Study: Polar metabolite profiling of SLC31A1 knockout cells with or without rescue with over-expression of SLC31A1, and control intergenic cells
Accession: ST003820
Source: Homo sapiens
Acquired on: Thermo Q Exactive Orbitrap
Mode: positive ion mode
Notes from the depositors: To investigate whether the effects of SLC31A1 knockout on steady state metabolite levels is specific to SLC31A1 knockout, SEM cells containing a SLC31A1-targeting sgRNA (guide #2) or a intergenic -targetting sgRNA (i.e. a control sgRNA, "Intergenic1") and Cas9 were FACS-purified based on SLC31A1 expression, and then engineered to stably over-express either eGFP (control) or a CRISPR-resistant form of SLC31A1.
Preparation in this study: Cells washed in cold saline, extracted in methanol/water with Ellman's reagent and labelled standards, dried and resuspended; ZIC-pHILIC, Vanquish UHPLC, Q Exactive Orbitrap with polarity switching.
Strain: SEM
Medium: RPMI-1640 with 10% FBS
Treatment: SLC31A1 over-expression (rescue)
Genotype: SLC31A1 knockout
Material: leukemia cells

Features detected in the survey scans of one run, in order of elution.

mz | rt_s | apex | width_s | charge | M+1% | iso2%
291.155 | 489 | 2.8e5 | 11 | - | - | -
267.119 | 489 | 2.7e5 | 11 | - | - | -
141.029 | 489 | 2.4e5 | 27 | - | - | -
285.108 | 489 | 2.3e5 | 13 | - | - | -
195.038 | 489 | 2.3e5 | 21 | - | - | -
414.152 | 489 | 2.3e5 | 11 | - | - | -
165.066 | 489 | 2.1e5 | 19 | - | - | -
148.097 | 490 | 1.5e6 | 22 | - | - | -
229.082 | 490 | 1.4e6 | 27 | - | - | -
237.108 | 490 | 9.4e5 | 11 | - | - | -
333.202 | 490 | 7.2e5 | 13 | - | - | -
140.082 | 490 | 6.6e5 | 30 | - | - | -
316.114 | 490 | 4.3e5 | 21 | - | - | -
241.118 | 490 | 4.1e5 | 16 | - | - | -
248.124 | 490 | 3.3e5 | 18 | - | - | -
315.192 | 490 | 2.4e5 | 10 | - | - | -
269.099 | 490 | 2.2e5 | 59 | - | - | -
390.260 | 490 | 2.1e5 | 11 | - | - | -
244.118 | 490 | 2.1e5 | 54 | - | - | -
224.092 | 490 | 2.0e5 | 13 | - | - | -
176.092 | 492 | 3.4e6 | 29 | 1 | 8 | -
205.082 | 492 | 1.5e6 | 14 | - | - | -
172.097 | 492 | 4.9e5 | 13 | - | - | -
198.043 | 492 | 4.4e5 | 46 | - | - | -
303.137 | 492 | 3.2e5 | 26 | - | - | -
275.160 | 493 | 3.0e6 | 11 | 1 | 14 | -
212.102 | 493 | 2.2e6 | 16 | 1 | 14 | -
182.045 | 493 | 1.0e6 | 13 | - | - | -
186.087 | 493 | 4.8e5 | 48 | - | - | -
222.076 | 493 | 4.3e5 | 13 | - | - | -
156.991 | 493 | 2.1e5 | 49 | - | - | -
117.066 | 495 | 1.0e6 | 16 | - | - | -
222.097 | 495 | 7.1e5 | 16 | - | - | -
306.129 | 495 | 6.4e5 | 16 | - | - | -
442.192 | 495 | 4.6e5 | 16 | - | - | -
202.082 | 495 | 3.8e5 | 34 | - | - | -
355.234 | 495 | 3.3e5 | 18 | - | - | -
209.003 | 495 | 3.1e5 | 24 | - | - | -
287.184 | 495 | 2.9e5 | 18 | - | - | -
243.080 | 495 | 2.4e5 | 21 | - | - | -
340.033 | 495 | 2.4e5 | 8 | - | - | -
336.036 | 495 | 2.3e5 | 6 | - | - | -
141.066 | 497 | 3.1e6 | 21 | - | - | -
341.032 | 497 | 2.2e6 | 11 | 1 | 11 | 58
168.077 | 497 | 1.8e6 | 25 | 1 | 9 | -
244.129 | 497 | 1.7e6 | 18 | 1 | 12 | -
123.040 | 497 | 1.4e6 | 67 | 1 | 12 | -
345.028 | 497 | 9.8e5 | 11 | - | - | -
198.087 | 497 | 8.6e5 | 35 | - | - | -
164.067 | 497 | 7.9e5 | 64 | - | - | -
161.056 | 497 | 7.7e5 | 11 | - | - | -
279.103 | 497 | 4.5e5 | 19 | - | - | -
279.106 | 497 | 4.1e5 | 13 | - | - | -
149.027 | 498 | 2.3e6 | 13 | - | - | -
163.108 | 498 | 8.6e5 | 19 | - | - | -
188.035 | 498 | 4.3e5 | 14 | - | - | -
194.049 | 498 | 3.9e5 | 11 | - | - | -
210.076 | 498 | 3.4e5 | 27 | - | - | -
106.089 | 498 | 3.4e5 | 21 | - | - | -
279.132 | 498 | 3.1e5 | 11 | - | - | -
74.024 | 498 | 2.6e5 | 16 | - | - | -
290.135 | 498 | 2.2e5 | 13 | - | - | -
236.150 | 500 | 1.4e6 | 14 | 2 | 25 | -
158.081 | 500 | 1.1e6 | 48 | - | - | -
247.165 | 500 | 9.4e5 | 13 | - | - | -
158.154 | 500 | 8.6e5 | 76 | - | - | -
184.064 | 500 | 7.3e5 | 16 | - | - | -
128.107 | 500 | 3.9e5 | 73 | - | - | -
151.029 | 500 | 3.8e5 | 41 | - | - | -
287.135 | 500 | 2.6e5 | 8 | - | - | -
144.138 | 500 | 2.5e5 | 100 | - | - | -
225.123 | 500 | 2.2e5 | 48 | - | - | -
167.053 | 500 | 2.1e5 | 8 | - | - | -
293.171 | 501 | 3.8e6 | 11 | 1 | 14 | -
242.077 | 501 | 2.6e6 | 22 | - | - | -
123.055 | 501 | 1.4e6 | 21 | - | - | -
154.043 | 501 | 1.4e6 | 16 | - | - | -
167.081 | 501 | 1.2e6 | 13 | - | - | -
211.071 | 501 | 1.2e6 | 14 | - | - | -
171.064 | 501 | 9.6e5 | 13 | - | - | -
174.063 | 501 | 8.1e5 | 14 | - | - | -
231.145 | 501 | 5.6e5 | 16 | - | - | -
106.082 | 501 | 5.1e5 | 19 | - | - | -
106.090 | 501 | 4.6e5 | 19 | - | - | -
280.116 | 501 | 3.1e5 | 11 | - | - | -
100.076 | 501 | 2.5e5 | 57 | - | - | -
238.129 | 501 | 2.5e5 | 6 | - | - | -
274.092 | 501 | 2.2e5 | 24 | - | - | -
335.038 | 503 | 2.0e6 | 13 | - | - | -
307.040 | 503 | 1.3e6 | 11 | - | - | -
186.076 | 503 | 1.2e6 | 13 | - | - | -
337.034 | 503 | 7.5e5 | 10 | - | - | -
241.082 | 503 | 6.8e5 | 24 | - | - | -
215.052 | 503 | 6.0e5 | 11 | - | - | -
140.071 | 503 | 5.1e5 | 14 | - | - | -
361.208 | 503 | 4.9e5 | 19 | - | - | -
210.097 | 503 | 4.8e5 | 24 | - | - | -
406.132 | 503 | 4.5e5 | 21 | - | - | -
360.213 | 503 | 4.3e5 | 16 | - | - | -
224.113 | 503 | 3.4e5 | 13 | - | - | -
178.123 | 503 | 3.3e5 | 83 | - | - | -
384.150 | 503 | 2.7e5 | 29 | - | - | -
290.160 | 503 | 2.2e5 | 18 | - | - | -
106.091 | 503 | 2.2e5 | 13 | - | - | -
247.129 | 505 | 1.1e6 | 21 | - | - | -
196.060 | 505 | 5.9e5 | 13 | - | - | -
197.092 | 505 | 4.5e5 | 21 | - | - | -
394.124 | 505 | 4.2e5 | 16 | - | - | -
237.196 | 505 | 3.4e5 | 96 | - | - | -
450.119 | 505 | 3.2e5 | 13 | - | - | -
306.043 | 505 | 2.5e5 | 13 | - | - | -
443.239 | 505 | 2.3e5 | 10 | - | - | -
247.030 | 505 | 2.3e5 | 11 | - | - | -
254.113 | 505 | 2.2e5 | 6 | - | - | -
344.091 | 506 | 2.1e6 | 13 | 1 | 16 | -
214.071 | 506 | 9.4e5 | 29 | - | - | -
121.040 | 506 | 9.3e5 | 13 | - | - | -
203.056 | 506 | 6.3e5 | 10 | - | - | -
98.984 | 506 | 6.2e5 | 11 | - | - | -
149.034 | 506 | 5.6e5 | 10 | - | - | -
109.040 | 506 | 4.2e5 | 19 | - | - | -
306.893 | 506 | 4.0e5 | 21 | 3 | 60 | -
229.062 | 506 | 3.0e5 | 11 | - | - | -
107.083 | 506 | 2.8e5 | 18 | - | - | -
155.045 | 508 | 3.1e6 | 21 | 1 | 7 | -
169.061 | 508 | 1.0e6 | 19 | - | - | -
306.014 | 508 | 6.7e5 | 13 | - | - | -
173.021 | 508 | 6.3e5 | 13 | - | - | -
216.050 | 508 | 6.2e5 | 14 | - | - | -
266.123 | 508 | 5.1e5 | 19 | - | - | -
180.078 | 508 | 3.3e5 | 8 | - | - | -
290.269 | 508 | 3.1e5 | 135 | - | - | -
235.080 | 508 | 3.0e5 | 8 | - | - | -
140.011 | 508 | 2.6e5 | 6 | - | - | -
117.139 | 508 | 2.0e5 | 56 | - | - | -
269.040 | 509 | 2.7e6 | 11 | - | - | -
206.102 | 509 | 9.3e5 | 22 | - | - | -
292.115 | 509 | 7.2e5 | 11 | - | - | -
666.133 | 509 | 5.7e5 | 13 | - | - | -
203.075 | 509 | 5.7e5 | 19 | - | - | -
190.119 | 509 | 4.9e5 | 16 | - | - | -
181.008 | 509 | 3.6e5 | 13 | - | - | -
211.019 | 509 | 3.3e5 | 8 | - | - | -
308.170 | 509 | 3.2e5 | 10 | - | - | -
308.013 | 509 | 3.1e5 | 11 | - | - | -
291.022 | 509 | 2.9e5 | 8 | - | - | -
703.575 | 509 | 2.8e5 | 21 | - | - | -
252.175 | 509 | 2.8e5 | 11 | - | - | -
232.118 | 509 | 2.7e5 | 13 | - | - | -
220.082 | 511 | 2.3e6 | 14 | - | - | -
319.005 | 511 | 1.7e6 | 16 | - | - | -
288.084 | 511 | 5.2e5 | 17 | - | - | -
217.118 | 511 | 4.0e5 | 17 | - | - | -
472.241 | 511 | 3.6e5 | 13 | - | - | -
305.171 | 511 | 3.0e5 | 16 | - | - | -
431.384 | 511 | 3.0e5 | 56 | - | - | -
324.110 | 511 | 2.6e5 | 6 | - | - | -
402.153 | 511 | 2.0e5 | 11 | - | - | -
323.012 | 513 | 2.5e6 | 16 | - | - | -
230.102 | 513 | 9.4e5 | 16 | - | - | -
259.092 | 513 | 6.7e5 | 17 | - | - | -
429.163 | 513 | 5.4e5 | 11 | - | - | -
260.197 | 513 | 5.0e5 | 17 | - | - | -
284.197 | 513 | 5.0e5 | 59 | - | - | -
337.124 | 513 | 4.9e5 | 8 | - | - | -
330.129 | 513 | 3.3e5 | 16 | - | - | -
178.144 | 513 | 3.2e5 | 13 | - | - | -
151.050 | 513 | 2.9e5 | 22 | - | - | -
758.569 | 513 | 2.6e5 | 72 | - | - | -
160.060 | 514 | 2.8e6 | 16 | - | - | -
162.076 | 514 | 2.5e6 | 37 | - | - | -
146.081 | 514 | 2.3e6 | 32 | - | - | -
134.081 | 514 | 1.9e6 | 14 | - | - | -
142.050 | 514 | 1.8e6 | 25 | - | - | -
533.282 | 514 | 1.8e6 | 11 | 1 | 20 | -
207.097 | 514 | 1.4e6 | 16 | - | - | -
172.060 | 514 | 1.4e6 | 21 | - | - | -
276.119 | 514 | 1.3e6 | 14 | - | - | -
347.089 | 514 | 1.2e6 | 11 | - | - | -
159.076 | 514 | 1.1e6 | 29 | - | - | -
788.617 | 514 | 1.1e6 | 22 | 1 | 49 | -
303.049 | 514 | 1.1e6 | 10 | - | - | -
295.114 | 514 | 1.0e6 | 13 | - | - | -
118.065 | 514 | 9.5e5 | 13 | - | - | -
326.125 | 514 | 9.1e5 | 11 | - | - | -
144.065 | 514 | 8.3e5 | 59 | - | - | -
183.098 | 514 | 7.1e5 | 14 | - | - | -
275.087 | 514 | 6.9e5 | 22 | - | - | -
332.075 | 514 | 6.8e5 | 10 | - | - | -
319.023 | 514 | 5.7e5 | 8 | - | - | -
150.076 | 514 | 5.6e5 | 21 | - | - | -
204.063 | 514 | 5.5e5 | 19 | - | - | -
252.144 | 514 | 4.6e5 | 19 | - | - | -
275.124 | 514 | 4.6e5 | 22 | - | - | -
732.554 | 514 | 4.4e5 | 19 | - | - | -
229.118 | 514 | 4.4e5 | 48 | - | - | -
407.023 | 514 | 4.3e5 | 8 | - | - | -
325.032 | 514 | 4.1e5 | 16 | - | - | -
98.096 | 514 | 3.9e5 | 27 | - | - | -
131.081 | 514 | 3.5e5 | 53 | - | - | -
387.213 | 514 | 3.4e5 | 6 | - | - | -
504.256 | 514 | 3.3e5 | 22 | - | - | -
187.225 | 514 | 3.2e5 | 102 | - | - | -
366.977 | 514 | 3.2e5 | 10 | - | - | -
305.098 | 514 | 3.1e5 | 14 | - | - | -
138.066 | 514 | 3.1e5 | 25 | - | - | -
270.118 | 514 | 3.0e5 | 6 | - | - | -
262.129 | 514 | 3.0e5 | 11 | - | - | -
289.103 | 514 | 2.8e5 | 32 | - | - | -
208.072 | 514 | 2.7e5 | 11 | - | - | -
249.826 | 514 | 2.6e5 | 17 | - | - | -
169.133 | 514 | 2.5e5 | 104 | - | - | -
325.008 | 514 | 2.5e5 | 11 | - | - | -
500.189 | 514 | 2.3e5 | 13 | - | - | -
260.124 | 514 | 2.2e5 | 35 | - | - | -
207.047 | 514 | 2.2e5 | 19 | - | - | -
272.124 | 514 | 2.2e5 | 17 | - | - | -
131.162 | 514 | 2.1e5 | 69 | - | - | -
298.094 | 516 | 3.2e6 | 11 | - | - | -
148.050 | 516 | 2.9e6 | 8 | - | - | -
299.085 | 516 | 2.9e6 | 16 | 1 | 10 | -
273.108 | 516 | 2.9e6 | 10 | 1 | 15 | -
208.081 | 516 | 2.7e6 | 27 | - | - | -
226.082 | 516 | 2.1e6 | 10 | - | - | -
107.024 | 516 | 2.0e6 | 8 | - | - | -
190.071 | 516 | 2.0e6 | 22 | - | - | -
354.039 | 516 | 1.8e6 | 10 | - | - | -
234.077 | 516 | 1.4e6 | 14 | - | - | -
405.108 | 516 | 1.3e6 | 16 | - | - | -
127.050 | 516 | 1.1e6 | 19 | - | - | -
227.103 | 516 | 1.1e6 | 41 | - | - | -
144.042 | 516 | 9.8e5 | 10 | - | - | -
377.192 | 516 | 9.6e5 | 10 | - | - | -
232.082 | 516 | 8.9e5 | 19 | - | - | -
130.086 | 516 | 8.8e5 | 13 | - | - | -
297.098 | 516 | 8.8e5 | 10 | - | - | -
256.093 | 516 | 8.4e5 | 19 | - | - | -
183.076 | 516 | 7.8e5 | 21 | - | - | -
194.118 | 516 | 7.7e5 | 80 | - | - | -
245.113 | 516 | 7.6e5 | 24 | - | - | -
228.098 | 516 | 7.2e5 | 22 | - | - | -
287.068 | 516 | 7.1e5 | 8 | - | - | -
272.088 | 516 | 6.9e5 | 13 | - | - | -
328.105 | 516 | 6.8e5 | 11 | - | - | -
177.087 | 516 | 6.7e5 | 21 | - | - | -
563.112 | 516 | 5.7e5 | 6 | - | - | -
216.098 | 516 | 5.7e5 | 25 | - | - | -
165.027 | 516 | 5.2e5 | 8 | - | - | -
286.103 | 516 | 5.1e5 | 21 | - | - | -
291.118 | 516 | 4.5e5 | 40 | - | - | -
274.104 | 516 | 4.5e5 | 14 | - | - | -
243.097 | 516 | 4.4e5 | 33 | - | - | -
170.165 | 516 | 4.2e5 | 16 | - | - | -
163.071 | 516 | 3.4e5 | 24 | - | - | -
373.208 | 516 | 3.4e5 | 16 | - | - | -
190.090 | 516 | 3.3e5 | 13 | - | - | -
331.044 | 516 | 3.0e5 | 8 | - | - | -
288.119 | 516 | 2.8e5 | 41 | - | - | -
257.113 | 516 | 2.6e5 | 38 | - | - | -
300.119 | 516 | 2.5e5 | 16 | - | - | -
131.118 | 517 | 3.2e6 | 13 | - | - | -
171.040 | 517 | 3.0e6 | 10 | - | - | -
130.050 | 517 | 1.9e6 | 17 | - | - | -
245.077 | 517 | 1.8e6 | 16 | - | - | -
282.118 | 517 | 1.7e6 | 10 | - | - | -
401.214 | 517 | 1.5e6 | 13 | - | - | -
216.087 | 517 | 1.5e6 | 14 | - | - | -
205.118 | 517 | 1.5e6 | 11 | - | - | -
247.092 | 517 | 1.4e6 | 17 | - | - | -
153.029 | 517 | 1.4e6 | 10 | - | - | -
246.108 | 517 | 1.3e6 | 11 | - | - | -
222.097 | 517 | 1.2e6 | 16 | - | - | -
189.123 | 517 | 1.1e6 | 11 | - | - | -
187.108 | 517 | 1.1e6 | 10 | - | - | -
322.107 | 517 | 1.0e6 | 11 | - | - | -
264.089 | 517 | 9.4e5 | 8 | - | - | -
264.108 | 517 | 8.6e5 | 11 | - | - | -
326.089 | 517 | 8.3e5 | 11 | - | - | -
261.072 | 517 | 6.5e5 | 11 | - | - | -
210.088 | 517 | 6.0e5 | 19 | - | - | -
236.113 | 517 | 5.7e5 | 8 | - | - | -
257.076 | 517 | 5.1e5 | 22 | - | - | -
263.124 | 517 | 4.3e5 | 14 | - | - | -
250.051 | 517 | 4.3e5 | 14 | - | - | -
277.139 | 517 | 3.8e5 | 19 | - | - | -
89.107 | 517 | 3.8e5 | 13 | - | - | -
246.097 | 517 | 3.6e5 | 13 | - | - | -
115.075 | 517 | 3.6e5 | 24 | - | - | -
214.119 | 517 | 3.5e5 | 57 | - | - | -
96.081 | 517 | 3.5e5 | 35 | - | - | -
265.103 | 517 | 3.4e5 | 17 | - | - | -
262.092 | 517 | 3.4e5 | 21 | - | - | -
137.071 | 517 | 3.2e5 | 38 | - | - | -
360.140 | 517 | 3.1e5 | 16 | - | - | -
112.051 | 517 | 3.0e5 | 33 | - | - | -
244.118 | 517 | 3.0e5 | 14 | - | - | -
200.128 | 517 | 2.9e5 | 6 | - | - | -
294.118 | 517 | 2.2e5 | 8 | - | - | -
228.196 | 519 | 3.0e6 | 73 | 1 | 14 | -
147.076 | 519 | 2.0e6 | 13 | - | - | -
238.092 | 519 | 1.7e6 | 24 | - | - | -
173.056 | 519 | 1.7e6 | 16 | - | - | -
231.097 | 519 | 1.6e6 | 32 | - | - | -
324.028 | 519 | 1.4e6 | 13 | - | - | -
191.103 | 519 | 1.3e6 | 14 | - | - | -
375.199 | 519 | 1.1e6 | 16 | - | - | -
275.135 | 519 | 1.0e6 | 11 | - | - | -
154.061 | 519 | 9.6e5 | 13 | - | - | -
213.087 | 519 | 9.4e5 | 22 | - | - | -
402.068 | 519 | 9.3e5 | 8 | - | - | -
158.165 | 519 | 9.2e5 | 76 | - | - | -
517.287 | 519 | 8.4e5 | 25 | - | - | -
218.102 | 519 | 7.8e5 | 16 | - | - | -
244.092 | 519 | 7.5e5 | 13 | - | - | -
226.180 | 519 | 7.1e5 | 73 | - | - | -
120.061 | 519 | 6.7e5 | 8 | - | - | -
149.023 | 519 | 6.1e5 | 64 | - | - | -
185.092 | 519 | 5.9e5 | 29 | - | - | -
230.113 | 519 | 5.7e5 | 14 | - | - | -
120.062 | 519 | 5.1e5 | 6 | - | - | -
214.083 | 519 | 4.8e5 | 19 | - | - | -
250.092 | 519 | 4.7e5 | 17 | - | - | -
101.071 | 519 | 4.5e5 | 11 | - | - | -
317.182 | 519 | 4.5e5 | 13 | - | - | -
186.051 | 519 | 4.1e5 | 10 | - | - | -
145.061 | 519 | 4.0e5 | 27 | - | - | -
392.288 | 519 | 3.8e5 | 46 | - | - | -
126.055 | 519 | 3.6e5 | 27 | - | - | -
313.176 | 519 | 3.3e5 | 19 | - | - | -
317.135 | 519 | 3.3e5 | 11 | - | - | -
545.282 | 519 | 3.2e5 | 13 | - | - | -
124.050 | 519 | 3.2e5 | 11 | - | - | -
430.230 | 519 | 3.1e5 | 11 | - | - | -
346.125 | 519 | 3.0e5 | 10 | - | - | -
193.133 | 519 | 2.8e5 | 30 | - | - | -
271.092 | 519 | 2.8e5 | 37 | - | - | -
198.112 | 519 | 2.7e5 | 78 | - | - | -
186.040 | 519 | 2.5e5 | 13 | - | - | -
230.066 | 519 | 2.5e5 | 13 | - | - | -
248.113 | 519 | 2.4e5 | 32 | - | - | -
400.244 | 519 | 2.4e5 | 67 | - | - | -
258.045 | 520 | 2.9e6 | 6 | - | - | -
175.071 | 520 | 1.7e6 | 25 | - | - | -
338.342 | 520 | 1.7e6 | 21 | - | - | -
336.022 | 520 | 1.6e6 | 6 | - | - | -
161.092 | 520 | 1.6e6 | 16 | - | - | -
236.076 | 520 | 1.4e6 | 14 | - | - | -
118.050 | 520 | 1.2e6 | 27 | - | - | -
142.061 | 520 | 1.0e6 | 11 | - | - | -
257.048 | 520 | 7.3e5 | 6 | - | - | -
314.085 | 520 | 5.8e5 | 8 | - | - | -
246.061 | 520 | 5.8e5 | 10 | - | - | -
263.087 | 520 | 5.6e5 | 17 | - | - | -
218.066 | 520 | 5.1e5 | 19 | - | - | -
364.017 | 520 | 5.0e5 | 8 | - | - | -
248.077 | 520 | 4.9e5 | 22 | - | - | -
201.051 | 520 | 4.7e5 | 16 | - | - | -
109.101 | 520 | 4.5e5 | 78 | - | - | -
125.107 | 520 | 4.5e5 | 86 | - | - | -
198.076 | 520 | 4.5e5 | 17 | - | - | -
342.120 | 520 | 4.4e5 | 8 | - | - | -
440.944 | 520 | 4.2e5 | 16 | - | - | -
200.092 | 520 | 4.2e5 | 14 | - | - | -
166.071 | 520 | 4.1e5 | 21 | - | - | -
127.087 | 520 | 3.6e5 | 25 | - | - | -
200.055 | 520 | 3.6e5 | 13 | - | - | -
266.087 | 520 | 3.6e5 | 17 | - | - | -
278.087 | 520 | 3.5e5 | 21 | - | - | -
188.055 | 520 | 3.4e5 | 14 | - | - | -
204.098 | 520 | 2.9e5 | 19 | - | - | -
323.071 | 520 | 2.5e5 | 8 | - | - | -
219.134 | 520 | 2.4e5 | 10 | - | - | -
176.055 | 522 | 5.2e5 | 14 | - | - | -
190.035 | 522 | 2.8e5 | 8 | - | - | -
101.107 | 522 | 2.4e5 | 14 | - | - | -
274.092 | 524 | 3.4e6 | 16 | 1 | 14 | -
156.029 | 524 | 4.6e5 | 16 | - | - | -
184.144 | 524 | 4.3e5 | 11 | - | - | -
227.066 | 524 | 3.6e5 | 22 | - | - | -
237.072 | 524 | 3.3e5 | 6 | - | - | -
168.032 | 524 | 3.0e5 | 11 | - | - | -
189.051 | 524 | 2.8e5 | 6 | - | - | -
125.076 | 525 | 2.7e6 | 6 | - | - | -
110.071 | 525 | 2.7e6 | 6 | - | - | -
205.082 | 525 | 1.8e6 | 21 | - | - | -
302.071 | 525 | 1.1e6 | 13 | - | - | -
237.108 | 525 | 7.1e5 | 14 | - | - | -
164.055 | 525 | 6.5e5 | 22 | - | - | -
332.147 | 525 | 6.4e5 | 17 | - | - | -
191.066 | 525 | 5.1e5 | 21 | - | - | -
159.040 | 525 | 4.9e5 | 17 | - | - | -
301.074 | 525 | 3.6e5 | 6 | - | - | -
506.107 | 525 | 3.5e5 | 6 | - | - | -
206.066 | 527 | 3.4e6 | 13 | - | - | -
86.060 | 527 | 2.2e6 | 6 | - | - | -
714.065 | 527 | 4.7e5 | 13 | - | - | -
340.047 | 528 | 3.6e6 | 21 | - | - | -
342.044 | 528 | 1.7e6 | 19 | - | - | -
287.044 | 528 | 1.3e6 | 17 | - | - | -
283.050 | 528 | 1.3e6 | 17 | - | - | -
